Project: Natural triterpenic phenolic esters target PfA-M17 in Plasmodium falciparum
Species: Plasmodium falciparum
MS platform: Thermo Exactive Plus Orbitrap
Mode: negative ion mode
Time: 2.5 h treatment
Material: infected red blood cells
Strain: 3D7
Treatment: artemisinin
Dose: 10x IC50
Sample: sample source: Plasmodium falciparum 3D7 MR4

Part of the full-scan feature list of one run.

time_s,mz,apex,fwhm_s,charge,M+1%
481,119.035,1.1e6,8,-,-
481,260.088,5.0e5,7,1,10
484,132.946,1.5e6,2,-,-
484,92.928,8.4e5,18,-,-
484,141.092,7.2e5,6,-,-
485,96.970,2.1e6,4,-,-
487,257.164,4.8e6,20,-,-
487,260.154,4.1e6,13,1,13
487,233.078,1.5e6,7,1,9
488,203.067,7.0e5,9,1,10
489,168.991,5.0e5,7,-,-
490,157.025,2.0e6,5,1,6
490,128.035,7.5e5,10,-,-
491,110.985,9.6e5,2,-,-
491,246.978,2.5e6,7,1,5
492,211.001,2.6e6,7,1,6
492,370.010,1.9e6,7,1,12
493,87.045,5.1e6,2,-,-
493,110.985,4.2e6,2,-,-
493,334.033,1.0e6,9,1,13
493,144.030,1.6e6,2,-,-
493,126.020,9.8e5,2,-,-
494,195.811,3.6e6,5,1,2
494,164.012,2.0e6,2,-,-
494,141.017,1.5e6,2,-,-
494,146.962,1.5e6,6,-,-
494,148.959,5.8e5,5,-,-
494,122.976,4.7e5,8,-,-
495,197.808,4.4e6,5,1,2
495,155.002,1.7e6,11,1,3
495,229.012,5.6e5,18,-,-
496,132.946,1.5e6,35,-,-
496,194.946,5.3e5,24,-,-
496,208.962,5.2e5,5,-,-
496,126.020,5.0e6,5,1,5
496,134.895,2.2e6,5,-,-
496,180.007,7.6e5,5,1,6
497,164.012,2.8e6,4,1,7
497,226.145,2.0e6,96,-,-
498,129.039,2.6e6,5,1,2
499,168.991,2.4e6,3,-,-
499,92.928,1.2e6,5,-,-
500,141.017,4.8e6,4,-,-
500,287.052,8.9e5,5,1,10
500,321.231,5.5e5,27,1,17
501,154.928,9.9e5,26,-,-
501,136.892,6.9e5,27,-,-
503,103.040,1.8e6,8,-,-
504,89.024,4.8e6,5,-,-
505,89.024,4.9e6,2,-,-
507,267.066,6.8e5,14,1,8
508,249.055,3.3e6,6,1,9
509,89.024,4.2e6,32,-,-
509,203.083,3.7e6,6,1,11
509,134.895,2.3e6,13,-,-
509,119.035,1.2e6,37,-,-
510,239.059,1.0e6,6,1,12
512,215.033,5.1e5,10,-,-
512,284.155,7.5e5,27,-,-
513,103.040,2.3e6,11,-,-
513,94.925,9.0e5,27,-,-
513,216.093,1.6e6,26,1,9
513,92.928,1.3e6,20,-,-
515,96.970,4.5e6,4,-,-
515,286.152,4.8e5,27,-,-
515,197.040,5.8e5,28,-,-
517,116.893,1.9e6,2,-,-
518,96.970,4.4e6,3,-,-
518,116.972,1.5e6,26,-,-
518,283.070,1.4e6,5,1,11
518,217.003,1.1e6,24,1,8
518,223.020,1.1e6,21,-,-
518,116.929,7.5e5,24,-,-
518,118.969,5.7e5,26,-,-
518,114.896,1.6e6,5,-,-
518,118.891,5.8e5,6,-,-
522,306.068,8.7e5,2,-,-
522,342.053,6.4e5,11,1,13
523,306.086,1.4e6,9,-,-
523,307.075,1.1e6,8,-,-
523,253.060,5.0e5,8,-,-
523,103.040,3.2e6,3,-,-
523,158.119,4.9e5,12,-,-
524,217.083,1.5e6,8,1,8
526,115.040,5.1e5,9,1,7
528,103.040,4.5e6,10,-,-
528,141.092,1.5e6,65,-,-
529,328.058,3.0e6,10,1,11
529,404.053,9.5e5,13,1,11
529,364.035,5.8e5,15,1,13
529,322.171,4.8e5,6,1,18
530,273.038,5.3e5,13,1,10
532,119.035,1.2e6,44,-,-
532,200.098,1.1e6,17,1,11
533,128.035,5.8e5,30,-,-
534,160.061,1.7e6,7,1,7
535,216.093,1.0e6,21,1,9
535,134.895,9.3e5,21,-,-
535,213.071,7.2e5,25,-,-
535,132.946,6.8e5,28,-,-
535,197.040,6.7e5,24,-,-
536,284.155,7.0e5,23,1,16
537,211.074,2.2e6,25,-,-
537,195.043,1.9e6,25,1,8
537,94.925,7.4e5,21,-,-
538,116.973,2.1e6,11,-,-
538,92.928,1.1e6,21,-,-
538,154.928,1.2e6,21,-,-
542,171.027,8.9e5,22,-,-
542,118.969,7.7e5,22,-,-
543,89.024,3.0e6,12,-,-
543,194.095,2.6e6,25,-,-
543,196.092,8.6e5,25,1,10
543,127.001,1.5e6,23,-,-
545,223.020,3.0e6,21,-,-
545,116.973,2.0e6,11,1,3
545,178.973,1.6e6,21,1,2
545,116.929,1.4e6,24,-,-
545,160.999,1.1e6,22,-,-
545,313.081,8.0e5,15,-,-
545,181.009,5.0e5,19,-,-
546,169.048,9.5e5,20,1,7
548,155.033,5.0e5,21,-,-
548,185.043,2.0e6,21,1,7
548,159.066,6.7e5,31,-,-
549,158.119,1.5e6,23,1,9
550,87.009,1.4e6,14,-,-
550,308.125,1.4e6,6,1,16
550,344.102,6.3e5,5,1,14
551,96.970,4.4e6,2,-,-
551,97.965,1.2e6,2,-,-
552,119.947,1.2e6,5,-,-
552,89.024,1.6e6,6,-,-
552,130.051,1.1e6,3,-,-
552,181.947,5.0e5,15,-,-
553,143.991,2.7e6,13,1,3
553,97.965,1.9e6,11,-,-
553,99.962,6.1e5,12,-,-
556,161.914,1.0e6,11,-,-
557,130.051,1.3e6,8,1,5
557,254.136,7.1e5,7,1,11
557,159.965,6.9e5,11,-,-
559,96.970,1.7e6,2,-,-
560,219.977,4.9e5,12,1,5
561,188.018,1.2e6,6,-,-
561,155.010,1.9e6,2,-,-
561,171.986,8.5e5,6,1,3
564,155.010,3.5e6,5,1,5
565,158.025,3.3e6,11,2,10
565,111.020,5.5e5,6,-,-
565,96.970,4.7e6,2,-,-
565,87.009,4.2e6,2,-,-
565,339.040,2.0e6,12,1,10
565,171.028,7.4e5,23,-,-
566,211.074,1.1e6,18,1,9
566,195.043,8.8e5,12,-,-
567,89.024,2.0e6,8,-,-
567,194.095,1.8e6,23,-,-
567,219.087,1.6e6,21,1,10
567,121.031,7.7e5,12,-,-
567,219.143,4.8e5,39,-,-
568,158.119,2.6e6,8,-,-
568,156.991,1.3e6,21,1,4
568,116.973,1.3e6,12,-,-
568,130.944,9.8e5,14,-,-
568,160.999,8.7e5,21,1,4
568,155.002,8.7e5,23,-,-
568,174.957,8.2e5,35,-,-
568,99.006,7.5e5,9,-,-
568,154.928,7.2e5,19,-,-
568,196.092,6.3e5,23,1,10
568,155.033,6.0e5,24,-,-
569,169.048,1.3e6,25,1,8
569,100.040,1.2e6,12,-,-
569,181.010,7.0e5,22,-,-
570,185.043,2.9e6,17,1,7
570,178.973,1.9e6,24,-,-
570,218.140,4.4e6,32,-,-
570,217.003,3.9e6,11,-,-
570,116.929,1.8e6,29,-,-
570,127.001,1.4e6,11,1,5
570,100.934,4.9e5,11,-,-
571,169.012,2.4e6,9,-,-
572,237.092,4.9e5,26,-,-
573,305.023,5.8e5,22,-,-
576,223.020,3.4e6,27,1,7
576,226.145,2.1e6,20,-,-
576,201.026,1.8e6,17,-,-
576,276.218,5.0e5,165,1,15
577,214.182,3.3e6,9,-,-
577,169.012,3.1e6,5,-,-
577,213.017,2.4e6,4,-,-
577,299.006,9.4e5,26,1,10
577,283.029,5.1e5,26,1,12
580,213.017,2.8e6,5,-,-
580,267.066,7.7e5,8,1,9
582,158.119,2.2e6,15,-,-
582,214.182,4.4e6,5,-,-
582,197.007,3.6e6,3,-,-
582,230.176,6.9e5,31,-,-
584,144.967,9.8e5,13,1,4
585,213.038,1.7e6,10,1,9
585,206.968,1.1e6,10,1,4
585,251.015,9.7e5,13,1,9
585,171.986,4.9e5,9,-,-
586,244.998,6.7e5,10,-,-
589,217.003,4.0e6,4,-,-
589,200.166,3.6e6,20,1,12
589,296.184,5.2e5,18,1,15
592,141.092,1.7e6,41,-,-
592,201.026,1.5e6,6,-,-
592,270.171,1.2e6,101,-,-
593,218.140,2.6e6,10,-,-
595,141.092,1.6e6,4,-,-
597,601.079,4.8e5,11,2,42
598,540.054,1.5e6,14,1,17
598,993.656,1.7e6,11,2,78
600,201.026,1.2e6,4,-,-
602,289.214,7.7e5,31,1,15
603,226.145,1.9e6,18,-,-
603,294.255,9.3e5,6,1,21
603,158.025,2.1e6,5,-,-
603,218.140,2.0e6,3,-,-
603,136.077,8.4e5,4,1,9
603,115.040,7.5e5,17,1,6
603,229.012,5.8e5,5,-,-
603,237.092,5.0e5,5,1,7
603,290.198,4.8e5,6,1,16
604,339.040,7.6e5,6,1,9
604,489.580,5.1e5,4,2,35
604,212.130,5.0e5,9,1,11
605,248.033,1.3e6,6,1,9
605,201.026,3.4e6,4,1,7
605,259.022,1.9e6,4,-,-
606,270.171,1.2e6,332,-,-
607,261.030,6.3e5,8,1,10
607,203.023,5.8e5,17,-,-
607,202.027,4.8e5,22,1,17
609,259.023,2.9e6,5,1,7
609,223.020,1.9e6,5,1,7
609,299.006,2.3e6,21,1,9
609,234.976,1.9e6,9,-,-
609,185.043,1.5e6,45,1,6
609,283.029,9.0e5,21,1,6
609,372.171,8.6e5,22,1,17
609,202.988,7.8e5,22,-,-
609,245.034,7.0e5,16,1,10
609,231.019,6.5e5,13,1,7
609,155.033,6.2e5,19,1,6
609,156.991,6.0e5,50,-,-
609,127.001,5.6e5,47,-,-
610,218.140,2.2e6,7,-,-
610,116.929,1.6e6,31,-,-
610,236.971,7.2e5,43,-,-
611,262.042,1.0e6,2,-,-
613,234.976,1.8e6,37,1,7
613,259.023,1.7e6,4,-,-
613,320.092,1.3e6,8,1,12
613,130.944,9.3e5,48,-,-
613,359.015,4.9e5,7,-,-
613,343.041,1.7e6,5,1,9
613,523.084,6.5e5,4,1,15
617,173.003,1.0e6,8,1,5
618,362.051,3.7e6,7,1,12
618,218.140,2.3e6,8,-,-
618,369.022,5.3e5,7,1,12
619,483.185,7.8e5,5,1,21
623,259.023,2.5e6,11,-,-
623,201.026,2.0e6,28,-,-
624,194.095,5.3e5,48,-,-
625,248.033,2.6e6,5,1,8
628,199.002,1.3e6,6,-,-
628,223.020,1.7e6,14,-,-
631,296.185,1.6e6,44,-,-
631,223.020,1.6e6,23,-,-
633,200.166,1.6e6,45,-,-
635,160.936,6.1e5,43,-,-
636,145.051,1.8e6,8,1,7
637,129.056,5.5e5,21,1,6
640,205.029,6.6e5,7,1,6
641,226.145,2.3e6,42,-,-
648,117.019,1.4e6,7,-,-
651,245.114,8.5e5,6,1,11
652,199.023,2.6e6,4,1,7
653,257.028,1.8e6,5,1,8
653,118.023,2.7e6,5,1,2
655,372.142,5.2e5,6,1,19
664,200.166,1.7e6,8,-,-
664,117.056,6.8e5,26,1,6
670,219.087,7.4e5,4,-,-
673,200.166,1.9e6,9,-,-
674,169.048,2.1e6,13,-,-
679,195.033,2.4e6,3,1,7
679,129.056,2.2e6,6,1,6
682,122.025,1.7e6,6,1,7
684,276.199,4.6e6,41,-,-
684,209.059,1.4e6,9,-,-
686,131.035,1.1e6,11,1,5
686,429.370,7.2e5,24,-,-
687,159.066,1.9e6,6,1,7
687,296.184,1.7e6,43,-,-
687,218.103,1.6e6,6,1,10
687,275.202,1.1e6,41,-,-
687,390.286,7.0e5,48,-,-
687,277.202,6.7e5,40,1,7
687,274.203,5.6e5,130,-,-
688,116.929,6.2e5,72,-,-
689,275.089,5.2e5,6,1,12
689,304.061,5.2e5,6,1,10
691,388.271,1.5e6,46,1,21
691,344.281,5.7e5,61,-,-
691,123.022,4.7e5,43,-,-
693,209.059,2.5e6,9,-,-
693,197.080,2.8e6,6,-,-
694,324.216,5.5e5,27,-,-
696,209.059,2.8e6,3,-,-
698,261.073,3.3e6,9,1,11
698,251.051,9.8e5,25,-,-
698,260.114,5.1e5,39,-,-
698,243.062,5.4e5,6,1,11
702,490.179,8.4e5,6,1,19
704,246.171,2.5e6,13,-,-
705,229.047,9.8e5,6,1,9
705,269.039,6.6e5,6,1,9
706,245.034,1.1e6,45,-,-
707,197.080,5.0e6,16,-,-
707,209.059,3.6e6,11,1,10
707,262.166,1.3e6,39,1,13
707,242.176,1.0e6,48,1,14
707,208.075,4.8e5,45,-,-
707,219.087,1.6e6,53,-,-
707,304.079,1.3e6,6,1,12
707,359.158,7.0e5,6,1,17
708,132.030,4.6e6,2,-,-
709,218.140,4.2e6,37,-,-
709,209.059,3.5e6,6,-,-
709,316.213,4.9e5,25,1,16
709,141.017,4.8e6,8,-,-
710,176.039,4.1e6,7,-,-
711,318.094,1.0e6,9,1,13
711,285.070,7.7e5,7,1,10
712,351.080,4.8e6,5,1,12
712,218.140,4.4e6,2,-,-
712,246.171,3.3e6,7,-,-
712,275.089,2.4e6,6,1,13
712,257.039,1.4e6,7,1,9
712,131.035,1.2e6,14,1,7
712,373.061,8.8e5,6,1,12
712,274.961,6.5e5,7,-,-
712,158.009,6.1e5,6,-,-
713,488.237,3.3e6,6,1,20
715,246.171,4.4e6,3,-,-
715,363.035,1.3e6,6,1,11
716,209.059,3.4e6,6,-,-
716,262.138,1.9e6,32,1,4
716,161.046,6.1e5,9,-,-
718,234.106,2.4e6,39,1,11
718,277.129,8.2e5,39,-,-
718,262.130,1.3e6,38,1,14
719,261.073,2.1e6,7,1,10
719,304.079,7.9e5,9,1,12
720,232.119,2.3e6,61,-,-
720,290.161,9.8e5,32,1,15
720,247.119,6.0e5,60,-,-
720,361.100,7.1e5,6,1,13
721,279.083,8.9e5,13,1,11
722,141.017,5.0e6,12,-,-
722,174.085,1.1e6,39,-,-
722,359.158,8.3e5,6,1,17
722,133.014,5.1e6,3,-,-
722,230.176,1.7e6,54,1,14
722,273.066,7.2e5,14,-,-
722,358.126,6.4e5,12,1,19
723,260.150,2.2e6,49,1,14
723,216.160,1.7e6,21,1,13
723,172.098,1.5e6,94,-,-
724,141.017,4.6e6,6,-,-
724,141.092,1.4e6,182,-,-
724,228.197,9.1e5,39,-,-
724,174.113,5.9e5,91,-,-
724,375.116,5.5e5,6,1,14
726,115.004,5.1e6,2,-,-
726,472.169,7.0e5,8,1,18
726,247.057,2.3e6,9,1,9
727,191.093,9.2e5,9,-,-
728,215.017,1.5e6,7,1,6
728,243.049,1.4e6,7,1,9
728,121.030,1.4e6,6,1,8
728,147.030,1.4e6,2,-,-
729,191.092,1.1e6,2,-,-
729,289.018,6.8e5,5,1,9
730,275.022,9.9e5,6,1,10
731,191.093,2.2e6,2,-,-
734,129.019,2.4e6,6,1,5
734,332.147,6.9e5,6,1,16
735,152.072,1.4e6,5,1,9
737,145.051,5.2e5,11,-,-
737,356.104,2.3e6,6,1,15
737,384.135,6.8e5,6,1,17
737,332.059,6.3e5,6,-,-
